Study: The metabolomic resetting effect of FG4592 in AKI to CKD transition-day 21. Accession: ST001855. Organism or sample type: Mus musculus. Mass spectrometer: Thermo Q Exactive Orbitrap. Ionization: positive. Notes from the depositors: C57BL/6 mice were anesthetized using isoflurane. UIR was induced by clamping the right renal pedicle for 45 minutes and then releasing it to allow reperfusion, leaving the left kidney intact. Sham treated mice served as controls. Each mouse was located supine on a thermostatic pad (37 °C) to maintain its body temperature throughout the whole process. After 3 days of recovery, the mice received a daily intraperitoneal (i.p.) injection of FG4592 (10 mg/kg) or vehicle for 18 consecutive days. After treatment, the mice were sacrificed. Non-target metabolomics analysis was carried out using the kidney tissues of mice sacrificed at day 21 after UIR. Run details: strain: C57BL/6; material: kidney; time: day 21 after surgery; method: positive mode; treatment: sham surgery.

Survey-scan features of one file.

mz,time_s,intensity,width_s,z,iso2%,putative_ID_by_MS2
154.0,405,1.1e7,6,1,11,C8H9ClN+
146.1,405,6.5e6,6,1,-,
130.1,405,6.0e6,6,1,30,
188.1,407,6.1e7,4,1,-,
155.0,407,1.0e7,6,1,3,
256.8,407,9.0e6,9,-,-,
384.8,407,6.6e6,9,-,-,
201.1,408,4.4e7,4,1,2,
156.0,408,4.3e7,6,1,-,
100.1,408,3.5e7,13,-,-,
118.1,408,5.3e6,7,-,-,
200.0,409,1.3e8,5,1,1,
279.2,409,2.0e7,10,-,-,
149.0,409,1.9e7,9,-,-,
156.0,409,1.3e7,6,1,-,
149.0,411,1.9e7,6,-,-,
261.1,411,1.2e7,5,-,-,gamma-Glutamylleucine; C11H20N2O5 [M+H]+
154.0,411,8.1e6,5,1,-,
130.0,411,6.1e6,9,-,-,
149.0,414,1.8e7,9,-,-,
100.1,417,3.0e7,6,-,-,
100.1,420,3.3e7,11,-,-,
118.1,420,6.5e6,46,-,-,
130.0,420,6.2e6,12,-,-,
149.0,422,1.8e7,6,-,-,
279.2,423,1.8e7,6,-,-,
130.0,426,6.3e6,12,-,-,
279.2,430,1.9e7,12,-,-,
149.0,431,1.7e7,6,-,-,
279.2,432,1.8e7,9,-,-,
100.1,434,3.4e7,11,-,-,
130.1,434,5.6e6,6,-,-,
130.0,437,6.1e6,11,-,-,
100.1,439,3.4e7,6,-,-,
149.0,439,1.8e7,14,-,-,
279.2,440,1.9e7,14,-,-,
100.1,443,3.4e7,6,1,6,
317.2,443,6.2e6,5,1,-,
130.2,445,7.5e6,6,1,-,
100.1,446,3.3e7,5,1,6,
300.2,452,9.7e6,6,-,-,
130.0,456,6.6e6,19,-,-,
279.2,459,2.0e7,22,1,2,
130.0,460,6.4e6,12,-,-,
100.1,462,3.6e7,6,-,-,
149.0,462,2.0e7,22,-,-,
118.1,462,6.7e6,45,1,7,
100.1,465,3.3e7,6,-,-,
149.0,465,1.8e7,12,-,-,
100.1,469,3.6e7,15,-,-,
130.0,471,6.5e6,11,-,-,
279.2,479,2.0e7,29,-,-,
149.0,479,1.9e7,17,-,-,
130.1,479,6.9e6,5,-,-,
100.1,483,3.3e7,8,1,-,
130.0,486,6.5e6,9,1,-,
279.2,492,1.9e7,12,-,-,
100.1,494,3.3e7,8,-,-,
149.0,494,1.8e7,11,-,-,
260.2,497,7.0e6,6,1,-,
130.0,499,6.7e6,14,-,-,
100.1,502,3.3e7,12,-,-,
279.2,508,1.8e7,8,-,-,
130.1,508,6.5e6,6,-,-,
100.1,512,3.4e7,14,-,-,
149.0,512,1.8e7,11,-,-,
100.1,517,3.2e7,6,-,-,
149.0,517,1.7e7,6,-,-,
118.1,519,5.7e6,79,1,-,
149.0,522,1.8e7,6,-,-,
130.1,522,7.3e6,6,-,-,
149.0,529,1.9e7,11,-,-,
242.2,532,8.0e6,4,1,-,C16H20NO+
130.1,537,6.8e6,6,-,-,
149.0,541,1.9e7,20,-,-,
174.2,543,8.2e6,6,-,-,
100.1,546,3.3e7,6,-,-,
130.0,546,7.4e6,12,-,-,
130.1,549,7.0e6,6,-,-,
179.1,552,7.2e6,6,1,5,
200.1,554,7.0e6,6,1,2,
279.2,563,1.9e7,14,-,-,
149.0,563,1.8e7,5,-,-,
100.1,566,3.2e7,6,-,-,
165.1,569,6.5e6,4,-,-,C9H13N2O+
149.0,570,1.8e7,6,1,-,
83.1,570,6.7e6,136,-,-,C4H7N2+
448.3,572,1.5e7,6,1,-,C25H38NO6+
130.1,572,7.4e6,12,-,-,
149.0,576,1.7e7,6,-,-,
218.2,579,7.6e7,4,1,1,C12H28NO2+
279.2,579,2.0e7,39,-,-,
243.1,579,6.1e6,6,-,-,C12H10N4O2 [M+H]+
100.1,581,3.3e7,6,-,-,
149.0,581,1.9e7,6,1,3,
130.1,581,8.2e6,6,-,-,
83.1,581,7.5e6,9,-,-,
131.0,581,6.5e6,6,-,-,
100.1,588,3.6e7,25,-,-,
83.1,590,7.2e6,13,-,-,C4H7N2+
100.1,591,3.5e7,6,-,-,
149.0,591,1.9e7,31,-,-,
149.0,596,1.9e7,15,1,3,
306.3,599,5.6e6,9,-,-,C16H36NO4+
130.0,605,8.5e6,32,-,-,
100.1,606,3.4e7,6,1,-,
279.2,612,1.8e7,14,-,-,
130.1,617,7.7e6,6,1,-,
100.1,618,3.6e7,9,1,-,
279.2,618,2.0e7,9,-,-,
149.0,618,1.9e7,4,-,-,
130.0,620,8.9e6,12,-,-,
100.1,621,3.7e7,24,-,-,
371.1,621,7.0e6,4,-,-,
223.2,623,1.0e7,4,-,-,
83.1,623,8.1e6,10,-,-,
177.1,623,6.6e6,7,1,-,
100.1,624,3.4e7,6,-,-,
149.0,625,2.0e7,12,-,-,
222.2,625,1.3e7,4,-,-,C14H24NO+
130.1,628,8.3e6,4,-,-,
149.0,631,1.9e7,6,-,-,
171.1,631,5.3e6,14,1,3,
279.2,633,2.0e7,21,-,-,
130.0,637,9.3e6,20,1,5,
371.1,645,5.7e6,5,-,-,
279.2,651,2.1e7,15,-,-,
100.1,659,3.9e7,23,1,-,
279.2,660,2.2e7,9,-,-,
130.1,660,8.8e6,9,1,5,
423.3,660,8.8e6,6,1,-,
469.3,660,6.5e6,6,1,5,C30H45O4+
118.1,660,5.8e6,29,-,-,
845.4,660,5.7e6,6,1,17,
100.1,665,3.7e7,11,-,-,
279.2,666,2.0e7,12,-,-,
130.0,666,1.0e7,23,-,-,
100.1,669,3.7e7,8,-,-,
279.2,672,1.9e7,11,-,-,
149.0,674,2.0e7,6,-,-,
247.2,674,1.5e7,5,-,-,
83.1,674,9.5e6,14,-,-,
279.2,675,2.1e7,11,-,-,
291.3,680,6.2e6,5,-,-,
100.1,681,3.7e7,7,-,-,
100.1,686,3.6e7,6,1,6,
219.2,686,2.9e7,4,1,1,
279.2,686,2.0e7,12,-,-,
334.3,686,6.4e6,6,1,-,C18H40NO4+
100.1,688,3.6e7,5,1,6,
149.0,691,2.0e7,6,1,-,
279.2,697,2.1e7,12,-,-,
149.0,697,2.0e7,11,1,-,
100.1,700,3.6e7,6,-,-,
149.0,701,1.8e7,6,1,-,
83.1,703,1.2e7,27,-,-,
279.2,704,2.2e7,6,-,-,
244.2,704,9.7e6,6,-,-,C13H26NO3+
266.2,704,6.6e6,6,1,-,
100.1,706,3.9e7,14,1,6,
149.0,706,2.0e7,11,-,-,
467.3,707,6.8e6,5,-,-,
486.3,709,6.0e6,6,-,-,
697.3,710,6.7e6,5,-,-,
468.3,712,1.2e7,5,1,3,
763.4,712,7.5e6,6,1,15,
118.1,712,5.7e6,21,1,-,
100.1,713,3.7e7,9,1,-,
149.0,713,1.9e7,6,-,-,
698.3,713,1.4e7,6,1,6,
83.1,713,1.2e7,11,-,-,
843.4,713,1.1e7,6,1,15,
496.3,713,8.2e6,14,1,5,LPC 16:0; C24H50NO7P [M+H]+
617.4,713,7.1e6,8,-,-,
807.4,713,6.7e6,6,1,15,
279.2,715,2.0e7,39,1,-,
130.0,715,9.9e6,17,-,-,
149.0,720,1.9e7,11,-,-,
434.3,721,8.9e6,9,1,-,
100.1,723,3.4e7,5,1,-,
100.1,726,3.6e7,17,-,-,
292.2,726,6.6e6,5,1,-,
149.0,729,1.8e7,12,1,4,
256.3,729,8.8e6,20,1,1,
149.0,733,1.7e7,4,-,-,
83.1,733,1.7e7,17,-,-,
110.0,733,9.5e6,42,-,-,
256.3,733,9.1e6,9,1,-,
155.0,733,6.1e6,42,1,-,
458.3,735,2.0e7,5,1,13,
448.3,736,7.8e7,4,1,4,
275.3,736,7.6e7,6,1,-,
111.0,738,7.7e6,6,-,-,
275.3,739,4.2e7,4,1,1,
319.3,741,5.7e7,4,-,-,
288.3,741,3.1e7,6,1,-,
469.3,741,2.0e7,6,1,5,
601.4,741,8.5e6,4,-,-,
748.4,741,8.3e6,4,1,5,
100.1,742,3.3e7,12,-,-,
